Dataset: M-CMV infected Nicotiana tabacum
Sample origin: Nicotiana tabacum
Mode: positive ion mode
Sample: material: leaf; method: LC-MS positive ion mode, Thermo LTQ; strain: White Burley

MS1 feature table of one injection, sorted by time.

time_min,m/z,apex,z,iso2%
4.36,557.5,9.0e3,-,-
4.36,358.3,2.5e4,-,-
4.36,587.5,1.4e4,-,-
4.37,377.3,4.0e4,-,-
4.37,459.5,2.7e4,1,-
4.37,805.4,2.5e4,1,-
4.37,419.2,2.3e4,-,-
4.37,355.0,2.2e4,-,-
4.37,422.3,1.3e4,-,-
4.37,369.2,1.3e4,-,-
4.37,423.3,1.2e4,-,-
4.37,399.4,1.2e4,-,-
4.37,337.4,1.1e4,-,-
4.37,257.2,1.1e4,-,-
4.37,634.9,9.9e3,-,-
4.37,440.3,9.9e3,-,-
4.37,827.6,9.8e3,-,-
4.38,368.6,1.5e4,-,-
4.38,539.3,1.5e4,-,-
4.38,606.3,1.1e4,-,-
4.39,381.4,3.4e4,-,-
4.39,220.2,2.8e4,-,-
4.39,561.6,1.8e4,1,18
4.39,225.2,1.7e4,-,-
4.39,155.1,1.4e4,-,-
4.39,777.4,1.1e4,1,-
4.39,512.5,1.0e4,-,-
4.39,428.2,2.1e4,-,-
4.39,490.4,1.3e4,-,-
4.39,424.3,9.4e3,-,-
4.40,429.3,1.4e4,-,-
4.40,107.0,1.4e4,-,-
4.42,278.5,4.3e4,-,-
4.42,385.4,3.5e4,-,-
4.42,380.2,2.2e4,-,-
4.42,823.3,1.8e4,1,-
4.42,504.2,1.0e4,-,-
4.42,303.5,2.5e4,-,-
4.42,357.4,2.5e4,-,-
4.42,296.2,1.9e4,-,-
